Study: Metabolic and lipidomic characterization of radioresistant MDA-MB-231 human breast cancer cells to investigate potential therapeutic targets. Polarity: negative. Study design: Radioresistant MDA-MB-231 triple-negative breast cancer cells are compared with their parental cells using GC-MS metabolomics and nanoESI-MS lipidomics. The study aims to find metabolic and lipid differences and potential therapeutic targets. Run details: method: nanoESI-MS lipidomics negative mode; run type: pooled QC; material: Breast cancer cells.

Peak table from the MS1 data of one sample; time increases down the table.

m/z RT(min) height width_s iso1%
510.0 0.70 3.3e3 6 -
1040.0 0.70 3.1e3 6 -
619.0 0.70 2.8e3 7 -
616.0 0.70 6.6e3 5 -
834.8 0.70 3.3e3 3 -
777.5 0.70 2.8e3 6 -
844.6 0.70 2.8e3 4 -
595.1 0.70 6.4e3 5 -
511.1 0.70 5.8e3 12 54
805.6 0.70 3.8e3 12 -
832.3 0.70 3.7e3 15 -
578.8 0.70 3.6e3 6 -
1041.8 0.70 3.3e3 3 -
1062.1 0.70 3.1e3 6 -
552.5 0.70 3.0e3 2 -
624.0 0.70 3.2e3 11 58
716.6 0.70 3.1e3 14 -
581.5 0.70 3.1e3 4 -
836.8 0.70 2.8e3 1 -
759.7 0.70 6.1e3 1 -
509.7 0.70 3.2e3 3 -
772.5 0.70 3.1e3 3 -
633.3 0.70 2.9e3 3 -
631.0 0.71 4.7e3 9 -
597.1 0.71 3.6e3 8 -
540.3 0.71 3.3e3 4 -
1088.4 0.71 2.8e3 11 -
568.1 0.71 5.8e3 5 -
747.1 0.71 4.1e3 1 -
820.5 0.71 3.9e3 6 -
642.0 0.71 3.6e3 11 -
1014.4 0.71 2.9e3 2 -
783.5 0.71 2.8e3 2 -
509.0 0.71 7.1e3 6 -
861.6 0.71 3.8e3 3 -
719.6 0.71 3.8e3 4 62
1070.3 0.71 3.1e3 10 -
593.6 0.71 5.7e3 1 -
861.6 0.71 4.6e3 3 -
591.7 0.71 4.2e3 1 -
835.9 0.71 3.7e3 2 -
746.6 0.71 3.2e3 3 -
807.9 0.72 6.9e3 2 -
538.1 0.72 6.1e3 9 -
590.1 0.72 5.3e3 9 -
615.5 0.72 4.6e3 2 -
809.5 0.72 4.6e3 4 -
552.1 0.72 4.0e3 4 -
758.6 0.72 3.9e3 4 -
776.5 0.72 3.7e3 7 -
888.5 0.72 3.6e3 3 80
805.2 0.72 2.9e3 2 -
865.5 0.72 2.9e3 10 -
623.2 0.72 2.8e3 2 -
576.1 0.72 5.1e3 8 -
556.6 0.72 4.4e3 4 52
1040.5 0.72 4.0e3 5 -
749.6 0.72 3.4e3 4 -
832.7 0.72 3.2e3 4 -
722.6 0.72 3.1e3 2 -
1037.0 0.72 3.0e3 18 -
1088.3 0.72 2.9e3 4 -
582.3 0.72 6.9e3 6 -
565.7 0.72 6.7e3 1 -
758.2 0.72 5.4e3 15 -
790.6 0.72 4.9e3 1 61
775.6 0.72 4.1e3 7 -
775.5 0.72 3.7e3 4 -
581.8 0.72 3.0e3 1 -
750.5 0.72 3.0e3 4 -
578.1 0.72 6.9e3 8 -
818.4 0.72 5.6e3 5 71
718.9 0.72 5.4e3 1 -
773.8 0.72 3.5e3 3 -
792.5 0.72 3.2e3 6 -
911.6 0.73 3.8e3 2 -
640.1 0.73 3.6e3 5 -
721.5 0.73 3.6e3 6 -
757.6 0.73 3.6e3 2 -
774.8 0.73 3.1e3 1 -
835.6 0.73 7.0e3 5 -
600.1 0.73 3.9e3 7 -
616.0 0.73 6.9e3 9 -
596.2 0.73 6.9e3 4 -
889.5 0.73 4.2e3 1 -
819.4 0.73 3.5e3 4 -
758.1 0.73 4.3e3 1 -
1037.6 0.73 3.3e3 8 -
560.9 0.73 7.3e3 1 -
609.7 0.73 6.8e3 4 -
759.6 0.73 4.9e3 1 -
630.2 0.73 3.4e3 8 -
883.6 0.73 3.4e3 9 -
614.1 0.74 5.3e3 16 -
1062.6 0.74 3.1e3 9 -
844.4 0.74 2.9e3 9 -
1038.9 0.74 3.5e3 4 -
746.4 0.74 3.2e3 15 -
863.6 0.74 6.3e3 7 -
597.3 0.74 5.0e3 20 -
774.5 0.74 3.8e3 9 -
759.1 0.74 3.5e3 1 -
600.9 0.74 3.4e3 5 -
568.2 0.74 6.6e3 5 -
539.1 0.74 6.4e3 5 -
748.7 0.74 5.4e3 3 -
557.2 0.74 4.5e3 4 -
508.5 0.74 4.2e3 2 -
1065.7 0.74 3.5e3 4 -
812.4 0.74 3.1e3 5 66
863.3 0.74 2.8e3 1 -
558.2 0.74 5.6e3 10 -
805.6 0.74 3.3e3 11 -
1012.6 0.74 3.2e3 7 -
592.9 0.74 3.1e3 4 -
620.3 0.74 3.0e3 9 -
804.6 0.74 2.8e3 3 -
790.4 0.75 5.4e3 9 -
809.4 0.75 5.1e3 12 -
607.8 0.75 4.7e3 2 -
617.0 0.75 4.1e3 3 -
834.3 0.75 4.0e3 5 -
630.6 0.75 3.0e3 5 -
568.8 0.75 2.9e3 2 -
807.4 0.75 6.4e3 5 -
551.9 0.75 4.2e3 6 -
836.5 0.75 4.0e3 7 -
831.5 0.75 3.7e3 6 -
1062.3 0.75 3.6e3 10 -
534.4 0.75 6.8e3 7 -
567.2 0.75 5.7e3 1 -
590.1 0.75 5.4e3 7 -
615.5 0.75 4.4e3 3 -
551.1 0.75 4.1e3 7 -
569.2 0.75 3.9e3 7 -
831.5 0.75 3.6e3 12 -
633.4 0.75 3.3e3 2 -
750.5 0.75 3.1e3 4 -
626.5 0.75 2.9e3 2 -
592.2 0.75 5.6e3 7 -
718.9 0.75 4.5e3 2 -
559.9 0.75 4.4e3 5 -
1038.4 0.75 3.7e3 3 -
509.8 0.75 3.2e3 5 -
883.4 0.75 2.8e3 6 -
577.0 0.76 4.0e3 6 -
1066.4 0.76 4.0e3 4 -
774.7 0.76 4.0e3 2 -
749.6 0.76 3.8e3 6 -
1041.6 0.76 3.3e3 9 -
553.1 0.76 3.1e3 11 -
1060.6 0.76 2.9e3 2 -
888.7 0.76 4.1e3 2 -
1039.7 0.76 4.1e3 8 -
600.0 0.76 3.8e3 7 -
626.1 0.76 3.5e3 8 62
778.5 0.76 3.5e3 7 -
626.1 0.76 3.4e3 9 63
634.1 0.76 3.3e3 15 -
622.1 0.76 3.1e3 11 -
634.9 0.76 2.9e3 18 57
565.8 0.76 7.1e3 3 -
577.6 0.76 5.1e3 3 -
580.4 0.76 4.4e3 3 -
1066.9 0.76 3.8e3 6 -
1090.5 0.76 3.5e3 2 -
633.9 0.76 3.2e3 2 -
1085.7 0.76 2.8e3 2 100
1092.5 0.76 2.8e3 4 83
608.5 0.76 7.2e3 9 -
578.5 0.76 5.2e3 2 -
614.2 0.76 4.9e3 4 -
593.2 0.76 4.6e3 5 -
836.5 0.76 4.4e3 6 -
757.8 0.76 4.3e3 5 -
834.5 0.76 4.0e3 11 -
764.5 0.76 3.6e3 5 59
719.5 0.76 3.5e3 3 -
776.9 0.76 3.6e3 1 65
1039.1 0.76 3.0e3 8 -
1061.7 0.76 2.8e3 3 -
610.0 0.77 7.3e3 6 -
592.2 0.77 5.4e3 3 -
1038.7 0.77 3.7e3 3 -
750.5 0.77 3.4e3 3 -
745.6 0.77 3.0e3 7 -
785.3 0.77 6.7e3 2 -
833.6 0.77 4.5e3 14 -
579.1 0.77 4.0e3 9 -
596.1 0.77 7.3e3 7 -
819.7 0.77 4.5e3 2 47
721.6 0.77 3.6e3 3 -
831.8 0.77 3.2e3 3 -
886.6 0.77 7.2e3 7 -
789.2 0.77 6.4e3 9 -
1067.8 0.77 4.3e3 2 -
550.3 0.77 4.1e3 2 -
618.1 0.77 3.9e3 3 -
549.4 0.77 3.7e3 8 -
639.6 0.77 3.4e3 2 -
540.4 0.77 3.4e3 5 -
766.6 0.77 3.2e3 7 -
816.7 0.77 3.1e3 2 78
1062.2 0.77 2.9e3 2 -
631.7 0.77 2.8e3 3 -
887.6 0.77 7.1e3 7 -
835.6 0.77 6.3e3 7 -
580.2 0.77 5.7e3 10 -
784.3 0.77 5.5e3 26 -
861.5 0.77 4.3e3 2 65
718.7 0.77 4.2e3 1 -
591.6 0.77 4.2e3 1 -
598.1 0.77 4.0e3 11 -
773.6 0.77 3.0e3 5 -
761.2 0.78 7.2e3 14 55
748.6 0.78 6.0e3 11 -
588.9 0.78 4.6e3 6 -
790.5 0.78 4.9e3 3 69
567.5 0.78 4.6e3 3 -
600.2 0.78 4.1e3 3 60
834.5 0.78 4.1e3 10 -
587.8 0.78 5.3e3 10 -
886.8 0.78 4.8e3 1 -
538.6 0.78 4.4e3 3 -
640.0 0.78 3.7e3 5 -
1042.7 0.78 2.9e3 3 -
718.6 0.78 6.3e3 7 -
808.7 0.78 5.9e3 9 70
886.3 0.78 3.7e3 1 -
512.2 0.78 3.3e3 5 -
1014.6 0.78 3.2e3 7 -
766.5 0.78 3.0e3 5 -
666.2 0.78 2.9e3 5 -
628.2 0.78 2.8e3 7 -
576.1 0.79 5.0e3 5 -
558.0 0.79 4.0e3 3 -
792.5 0.79 3.5e3 3 -
597.4 0.79 3.2e3 3 -
539.1 0.79 7.0e3 7 -
784.3 0.79 4.7e3 13 -
632.8 0.79 4.2e3 14 -
605.5 0.79 2.9e3 4 -
595.2 0.79 6.9e3 6 -
863.7 0.79 6.8e3 5 -
550.1 0.79 5.1e3 9 -
593.4 0.79 4.9e3 4 -
1068.6 0.79 3.5e3 6 78
1036.8 0.79 2.8e3 3 -
616.5 0.79 4.6e3 1 -
616.8 0.79 3.4e3 4 -
624.1 0.79 3.2e3 8 -
622.2 0.79 2.9e3 7 -
578.1 0.79 6.8e3 9 -
612.3 0.79 6.7e3 6 -
592.1 0.79 5.4e3 4 -
630.1 0.79 3.9e3 4 -
1089.4 0.79 2.8e3 3 -
508.8 0.80 5.6e3 2 -
818.4 0.80 5.3e3 3 84
833.8 0.80 3.7e3 5 -
510.3 0.80 3.4e3 4 -
889.5 0.80 3.0e3 3 -
509.4 0.80 5.4e3 5 -
807.1 0.80 5.1e3 1 -
539.4 0.80 4.7e3 1 -
775.6 0.80 4.2e3 7 -
864.6 0.80 3.7e3 6 -
1063.6 0.80 3.4e3 13 -
1041.3 0.80 3.2e3 8 -
859.6 0.80 2.8e3 1 -
550.7 0.80 2.8e3 4 -
612.9 0.80 5.8e3 8 -
748.7 0.80 5.2e3 3 -
820.5 0.80 3.0e3 7 -
596.4 0.80 6.7e3 5 -
607.0 0.80 6.3e3 13 -
566.9 0.80 4.8e3 3 -
540.1 0.80 4.3e3 8 -
591.1 0.80 4.3e3 8 -
640.0 0.80 3.9e3 6 -
550.3 0.80 3.4e3 2 -
1086.5 0.80 3.3e3 1 -
722.6 0.80 3.2e3 6 -
888.9 0.80 2.8e3 3 -
591.4 0.81 4.7e3 4 -
577.0 0.81 3.7e3 6 -
1060.5 0.81 2.9e3 8 -
774.4 0.81 4.3e3 4 -
818.1 0.81 3.7e3 1 66
758.3 0.81 5.1e3 6 -
1040.6 0.81 4.5e3 7 -
618.2 0.81 4.2e3 2 -
632.2 0.81 4.1e3 10 -
567.5 0.81 3.8e3 3 -
599.7 0.81 3.7e3 6 -
1042.0 0.81 3.4e3 4 -
648.1 0.81 2.9e3 6 -
637.0 0.81 2.8e3 8 -
1065.9 0.81 4.0e3 15 -
509.1 0.82 7.1e3 8 -
758.2 0.82 5.1e3 8 -
819.4 0.82 3.5e3 6 -
575.5 0.82 3.3e3 3 -
776.2 0.82 3.1e3 1 -
1066.9 0.82 4.6e3 18 -
615.4 0.82 4.0e3 4 -
569.3 0.82 3.6e3 6 -
750.5 0.82 3.1e3 7 -
648.3 0.82 2.9e3 5 -
812.4 0.82 2.8e3 2 -
784.5 0.82 5.1e3 8 -
551.2 0.82 5.0e3 5 -
776.6 0.82 3.9e3 3 -
1062.9 0.82 3.7e3 2 -
732.2 0.82 2.8e3 5 -
557.6 0.82 2.8e3 2 -
590.1 0.82 5.2e3 5 -
806.6 0.82 4.5e3 10 -
835.1 0.82 3.8e3 2 -
721.5 0.82 3.5e3 4 -
1038.1 0.82 2.9e3 10 -
581.9 0.82 5.4e3 2 -
783.8 0.82 4.7e3 3 -
1087.8 0.82 3.7e3 2 72
776.6 0.82 3.7e3 9 -
804.5 0.82 3.7e3 8 -
549.7 0.82 3.6e3 5 -
744.6 0.82 3.1e3 4 -
816.3 0.82 2.9e3 5 61
861.8 0.82 2.8e3 1 -
888.6 0.83 3.7e3 7 -
1064.8 0.83 3.5e3 1 -
791.5 0.83 3.2e3 7 -
549.1 0.83 3.1e3 7 -
1026.6 0.83 3.0e3 1 -
637.9 0.83 2.8e3 3 -
580.1 0.83 4.7e3 8 -
581.0 0.83 3.7e3 7 -
1041.7 0.83 3.6e3 20 -
840.4 0.83 3.1e3 11 -
640.0 0.83 3.1e3 1 -
582.5 0.83 6.9e3 12 -
539.1 0.83 6.8e3 7 -
557.0 0.83 5.6e3 10 -
863.6 0.83 4.6e3 3 -
883.5 0.83 4.4e3 18 -
597.1 0.83 4.1e3 2 -
578.9 0.83 4.0e3 6 -
749.6 0.83 3.9e3 8 -
831.2 0.83 3.6e3 6 -
1067.6 0.83 3.1e3 6 -
790.5 0.83 5.2e3 2 -
836.5 0.83 4.4e3 6 -
614.0 0.83 4.4e3 14 -
861.6 0.83 4.0e3 4 77
805.6 0.83 3.6e3 11 -
1064.3 0.83 3.5e3 5 -
598.2 0.83 3.2e3 7 -
758.0 0.83 5.3e3 2 -
560.2 0.83 5.2e3 9 -
775.6 0.83 4.5e3 6 -
576.0 0.83 4.2e3 5 -
625.3 0.83 3.0e3 12 -
590.2 0.84 6.2e3 5 -
806.8 0.84 5.1e3 12 -
552.2 0.84 4.6e3 13 -
583.6 0.84 4.3e3 1 -
592.1 0.84 6.0e3 3 -
808.9 0.84 5.5e3 8 -
792.4 0.84 4.1e3 5 -
634.1 0.84 4.1e3 7 -
510.1 0.84 4.0e3 17 -
1086.4 0.84 3.2e3 7 -
601.2 0.84 2.9e3 6 -
568.2 0.84 7.0e3 8 43
592.1 0.84 5.5e3 4 -
1063.9 0.84 3.4e3 6 -
636.2 0.84 3.1e3 5 -
633.7 0.84 3.0e3 5 -
887.6 0.84 6.7e3 5 -
835.2 0.84 3.7e3 1 -
640.2 0.84 3.5e3 4 -
831.6 0.84 3.4e3 3 -
1038.1 0.84 3.0e3 2 -
805.1 0.84 2.9e3 2 -
618.1 0.85 4.0e3 1 -
889.5 0.85 3.2e3 3 -
745.6 0.85 3.2e3 12 -
844.4 0.85 3.0e3 12 -
864.8 0.85 3.0e3 2 -
600.4 0.85 2.9e3 4 -
1014.2 0.85 2.9e3 2 -
609.6 0.85 5.1e3 3 -
550.1 0.85 4.9e3 7 -
595.6 0.85 3.7e3 1 -
812.4 0.85 3.4e3 10 -
722.6 0.85 3.4e3 4 -
820.5 0.85 3.2e3 4 -
1041.8 0.85 2.8e3 3 -
508.8 0.85 6.3e3 2 -
